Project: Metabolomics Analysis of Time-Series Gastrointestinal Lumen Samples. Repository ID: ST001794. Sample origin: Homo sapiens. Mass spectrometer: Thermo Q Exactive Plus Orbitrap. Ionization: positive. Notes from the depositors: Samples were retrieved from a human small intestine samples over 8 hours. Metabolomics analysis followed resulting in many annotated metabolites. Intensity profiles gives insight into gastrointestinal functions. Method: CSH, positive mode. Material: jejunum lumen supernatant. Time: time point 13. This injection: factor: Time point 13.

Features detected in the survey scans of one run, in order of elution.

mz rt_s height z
420.8864 205 1.9e5 -
969.4877 205 1.5e5 1
214.0679 205 1.3e5 -
430.9153 205 2.8e5 -
196.1809 205 1.9e5 -
392.3750 205 1.3e5 -
225.2101 206 1.4e5 -
141.1392 206 1.2e5 -
779.5638 206 2.7e5 1
502.4121 206 1.4e5 -
350.3069 206 1.2e5 -
198.1775 206 2.5e5 -
701.6213 207 2.6e5 -
746.6794 207 1.3e5 -
214.0713 207 2.5e5 -
488.8743 207 1.4e5 -
225.1968 207 1.2e5 -
459.4173 208 2.4e5 1
196.1598 208 1.5e5 -
214.1452 209 5.3e5 -
352.8989 209 1.9e5 -
150.0271 209 7.5e5 -
214.0301 209 4.8e5 -
568.4296 209 1.7e5 -
551.4267 209 1.4e5 -
481.2555 210 5.7e5 -
819.5208 210 4.1e5 -
209.0814 210 3.9e5 -
454.2946 210 3.7e5 -
191.0710 210 3.7e5 -
214.1128 210 1.7e5 -
123.1018 210 1.3e5 -
121.0288 210 8.7e5 -
214.0338 210 6.8e5 -
449.3390 210 6.1e5 1
261.1496 210 4.5e5 -
123.0991 210 2.3e5 -
549.2429 210 2.3e5 -
200.8832 210 1.5e5 -
705.3581 210 1.3e5 -
637.3713 211 4.6e5 1
167.1549 211 2.3e5 -
197.1683 211 1.2e5 -
615.3890 211 2.1e5 -
214.1062 212 4.8e5 -
444.4064 212 3.3e5 -
402.3596 212 1.6e5 -
409.2728 213 2.6e5 -
540.8917 213 1.5e5 -
128.9540 213 1.2e5 -
304.2648 213 1.4e5 -
405.3855 214 5.6e5 1
447.4328 214 5.5e5 1
142.0043 214 3.9e5 -
782.4738 214 3.7e5 1
760.4922 214 3.7e5 1
461.4483 214 3.6e5 1
658.4453 214 1.9e5 -
395.3150 215 2.0e5 -
214.1484 215 6.2e5 1
214.0301 215 4.3e5 -
580.4364 215 2.9e5 1
490.4276 215 2.9e5 -
288.9232 216 4.4e5 -
214.0338 217 6.5e5 1
139.1235 217 5.8e5 -
346.8824 217 1.3e5 -
606.4519 217 1.3e5 -
362.9277 217 3.5e5 -
356.9107 217 2.3e5 -
225.2101 218 1.3e5 -
214.0714 218 2.2e5 -
153.1392 218 1.5e5 -
538.3891 219 2.6e5 1
449.3244 219 1.5e5 -
424.8984 219 1.6e5 -
430.9155 220 3.4e5 -
220.9352 220 2.4e5 -
420.8867 220 2.0e5 -
405.3016 220 1.2e5 -
278.8944 220 2.0e5 -
294.9402 220 1.7e5 -
218.9207 220 1.6e5 -
198.1967 220 1.2e5 -
217.1057 220 1.2e5 -
955.5943 221 1.9e5 -
214.9576 221 1.5e5 -
124.0874 221 1.3e5 -
196.1620 221 1.2e5 -
214.1501 221 5.7e5 -
430.4271 221 5.6e5 1
407.3512 221 4.5e5 1
158.0199 221 1.2e5 -
665.4026 222 1.8e5 1
214.1454 222 5.4e5 -
142.0043 222 3.1e5 -
987.6938 222 1.8e5 1
781.5793 222 6.4e5 1
214.0305 222 5.1e5 -
352.8990 222 1.8e5 -
472.9039 222 1.5e5 -
122.0969 222 1.3e5 -
488.8746 222 1.2e5 -
312.3273 223 4.7e5 -
214.1128 223 1.8e5 -
624.4493 223 2.5e5 -
214.1200 223 1.2e5 -
478.4256 224 2.1e5 -
214.0646 224 1.7e5 -
214.1479 224 6.4e5 -
712.5532 224 1.4e5 -
489.3145 225 4.0e5 1
590.4356 225 3.4e5 1
534.3728 225 2.6e5 1
506.3412 225 1.9e5 -
532.3934 225 1.4e5 -
405.3012 225 1.2e5 -
159.0272 225 1.2e5 -
459.3038 225 8.7e5 1
560.4249 225 8.5e5 1
382.3806 225 7.4e5 1
139.1235 225 6.4e5 -
236.1685 225 6.1e5 -
216.9236 225 4.1e5 -
214.1095 225 3.3e5 -
140.0687 225 3.1e5 -
576.4197 225 2.9e5 1
320.2574 225 2.4e5 -
336.2522 225 2.2e5 -
727.5653 225 1.8e5 -
210.1108 225 1.6e5 -
214.0676 225 1.5e5 -
481.2858 225 1.5e5 -
677.4622 225 1.5e5 -
359.3283 225 1.5e5 -
294.2440 225 1.4e5 -
197.1682 225 1.3e5 -
391.3158 225 1.2e5 -
459.2026 225 1.2e5 -
321.3164 226 5.0e5 -
439.4634 226 4.5e5 -
425.4481 226 4.5e5 -
355.3697 226 2.9e5 -
376.2991 226 2.5e5 -
158.9647 226 2.4e5 -
241.1744 226 2.3e5 -
396.3960 226 2.1e5 -
411.4322 226 1.6e5 -
318.2417 226 1.4e5 -
220.0519 226 1.4e5 -
398.3757 226 1.3e5 -
121.0289 226 1.2e5 -
702.2161 226 2.6e5 -
703.2171 226 1.9e5 1
298.2753 226 1.5e5 -
280.1635 226 1.3e5 -
213.2283 227 1.7e5 -
430.9153 227 2.4e5 -
220.9353 227 1.7e5 -
356.9107 227 1.7e5 -
750.6030 227 1.5e5 1
419.3510 228 5.4e5 1
429.2417 228 4.8e5 -
803.5469 228 3.4e5 -
449.3393 228 2.4e5 -
424.8980 228 1.4e5 -
214.1495 228 5.8e5 -
442.4270 228 8.1e5 1
319.3371 228 1.9e5 -
429.3740 228 1.3e5 -
196.1804 229 1.7e5 -
297.2633 229 1.5e5 -
374.3433 229 1.3e5 -
1480.0443 229 3.8e5 1
1502.0249 229 2.9e5 1
1545.9873 229 2.0e5 1
399.3486 229 1.4e5 -
784.5596 230 3.6e5 -
813.6152 230 3.1e5 -
185.1279 230 2.7e5 -
1524.0066 230 2.2e5 1
778.4748 230 1.8e5 -
444.4065 230 1.8e5 -
185.1332 230 1.8e5 -
185.3790 230 1.3e5 -
846.4606 230 1.2e5 -
196.2208 230 1.2e5 -
992.7444 230 4.6e5 1
852.4779 230 3.9e5 1
343.3332 230 3.4e5 -
359.3283 230 2.0e5 -
842.4488 230 1.7e5 1
920.4654 231 1.9e5 -
214.1462 231 6.1e5 -
714.5096 231 5.9e5 1
304.2648 231 1.3e5 -
1020.7744 232 2.1e5 1
747.5911 232 1.8e5 1
214.0644 232 1.5e5 -
508.4591 232 1.5e5 -
580.4596 232 4.3e5 1
1147.8414 232 4.2e5 1
653.4034 232 2.7e5 1
601.3885 232 1.5e5 -
383.3686 233 5.7e5 1
547.4048 233 2.7e5 1
589.4516 233 2.5e5 1
603.4675 233 2.2e5 1
196.1807 233 1.8e5 -
997.6997 233 1.8e5 -
159.0272 233 1.6e5 -
502.3463 233 3.2e5 1
324.2909 233 1.7e5 -
1011.6225 233 1.2e5 -
464.4328 234 2.7e5 1
366.3241 234 1.5e5 -
988.4528 234 1.2e5 -
463.3550 235 3.6e5 -
831.5781 235 2.0e5 -
477.3706 235 2.0e5 -
803.5466 235 1.9e5 1
734.5798 235 1.3e5 -
597.4150 235 4.3e5 1
142.0043 235 3.3e5 -
430.2451 235 1.4e5 -
294.9401 236 1.7e5 -
521.4416 236 3.6e5 -
420.4062 236 2.3e5 1
288.9232 237 4.6e5 -
457.2733 237 2.6e5 -
788.5475 237 3.3e5 1
337.2750 237 3.1e5 -
220.9352 237 2.2e5 -
771.5198 237 1.3e5 1
430.9154 238 3.6e5 -
158.9647 238 2.0e5 -
793.5021 238 1.9e5 -
424.8984 238 1.6e5 -
815.4834 238 1.2e5 -
135.1021 238 5.8e5 -
472.9039 238 1.8e5 -
218.9207 238 1.7e5 -
196.1621 238 1.6e5 -
398.8991 238 1.3e5 -
534.8746 238 1.2e5 -
415.2741 239 2.0e5 -
429.2418 239 4.5e5 -
216.9236 239 4.1e5 -
356.9108 239 2.3e5 -
320.2575 239 2.2e5 -
352.8991 239 2.0e5 -
318.2418 239 1.7e5 -
443.3057 239 1.2e5 -
362.9276 240 3.3e5 -
488.8743 240 1.2e5 -
420.8868 240 1.9e5 -
937.5835 240 1.3e5 1
346.8822 240 1.3e5 -
142.0044 240 3.3e5 -
214.1454 241 6.0e5 -
278.8945 241 1.7e5 -
225.2101 241 1.5e5 -
433.3671 241 1.4e5 -
158.0352 241 1.3e5 -
955.5740 241 8.8e5 1
196.1809 241 1.6e5 -
456.4429 241 1.4e5 -
540.8915 241 1.4e5 -
962.6764 242 5.0e5 1
808.5609 242 2.8e5 1
587.4307 242 4.5e5 1
455.3149 242 4.0e5 1
436.3290 243 2.0e5 -
196.1599 243 1.6e5 -
734.5346 243 1.5e5 -
425.2915 244 1.2e5 -
963.6060 244 8.6e5 1
667.4186 244 7.8e5 1
595.4788 244 7.2e5 1
433.3329 244 5.8e5 1
282.2803 244 4.4e5 1
337.2750 244 3.3e5 -
958.6499 244 3.0e5 1
478.4272 244 2.7e5 -
414.3019 244 2.3e5 -
214.0680 244 1.6e5 -
198.1962 244 1.5e5 -
661.4015 244 1.2e5 -
306.2803 245 8.5e5 1
733.5527 245 3.1e5 -
714.5698 245 2.8e5 1
196.1800 245 1.7e5 -
735.4058 245 1.3e5 -
989.7102 245 1.2e5 -
158.0351 245 1.2e5 -
433.4170 245 7.0e5 1
135.1021 245 6.0e5 1
698.5155 245 5.7e5 1
489.4798 245 5.5e5 1
738.5504 245 1.5e5 -
475.4642 246 7.8e5 1
796.5273 246 3.7e5 1
698.5580 246 3.4e5 -
449.3392 246 3.1e5 -
534.4537 246 1.8e5 -
615.4051 246 2.3e5 1
362.9277 247 2.4e5 -
158.9647 247 1.6e5 -
214.1164 247 1.5e5 -
214.0292 247 3.3e5 -
430.9154 247 2.3e5 -
216.9236 247 2.2e5 -
214.1130 247 1.9e5 -
214.0645 247 1.7e5 -
220.9352 247 1.5e5 -
356.9107 247 1.3e5 -
352.8991 247 1.3e5 -
214.1485 248 6.2e5 -
214.0360 248 4.8e5 -
196.1809 248 1.9e5 -
139.1235 248 6.3e5 -
431.3534 248 1.5e5 -
260.1522 248 1.2e5 -
608.4677 248 6.0e5 1
343.3333 248 3.7e5 1
828.4775 248 2.7e5 1
963.6062 248 2.5e5 1
359.3283 248 1.9e5 -
896.4662 248 1.6e5 -
734.5553 248 1.2e5 -
614.4113 248 1.2e5 -
630.4500 248 1.2e5 -
803.6310 249 6.9e5 1
337.2750 249 5.7e5 1
604.4513 249 3.7e5 1
294.2440 249 1.2e5 -
817.6466 249 6.0e5 1
724.5305 249 5.1e5 1
517.3462 249 5.0e5 1
562.4044 249 4.2e5 1
829.6468 249 4.1e5 -
324.2910 249 2.4e5 -
210.0592 249 1.5e5 -
1142.7493 249 1.2e5 -
339.2907 250 5.8e5 1
308.2960 250 4.9e5 -
843.6629 250 4.3e5 1
759.5681 250 4.1e5 -
760.5682 250 3.7e5 -
618.4675 250 3.5e5 1
733.5522 250 3.5e5 -
786.5780 250 1.8e5 -
179.1280 250 1.5e5 -
761.4941 250 4.3e5 -
236.1686 250 4.1e5 -
712.5538 250 2.5e5 -
810.5763 250 1.3e5 -
122.0969 250 1.3e5 -
786.5055 251 6.2e5 1
142.0044 251 3.9e5 -
729.5808 251 1.2e5 -
198.1775 251 2.9e5 -
854.4932 251 1.8e5 1
315.2114 252 1.3e5 -
780.5324 252 1.2e5 -
214.1449 252 4.5e5 -
776.2356 252 1.3e5 -
393.3168 252 1.3e5 -
135.1021 253 6.5e5 -
963.6059 253 2.8e5 1
188.0549 254 3.1e5 -
675.5463 254 1.2e5 -
214.1510 254 3.5e5 -
429.2419 254 2.9e5 1
198.1966 254 1.2e5 -
214.1466 254 6.5e5 -
214.0678 254 1.5e5 -
196.1620 255 1.2e5 -
958.6499 255 2.0e5 1
617.4202 255 1.6e5 -
540.8916 255 1.5e5 -
288.9232 256 4.5e5 -
214.1095 256 2.9e5 -
449.3393 256 1.9e5 -
669.4344 256 1.8e5 1
596.4914 256 1.5e5 -
712.5540 256 1.2e5 -
424.8984 256 1.5e5 -
294.9401 256 1.3e5 -
430.9153 257 2.8e5 -
352.8989 257 1.6e5 -
214.0645 257 1.4e5 -
158.0198 257 1.2e5 -
337.2750 257 4.3e5 1
764.5479 257 3.4e5 -
791.4839 257 1.9e5 1
415.2741 257 1.7e5 -
200.1927 258 1.8e5 -
420.8866 258 1.5e5 -
790.5625 258 1.4e5 -
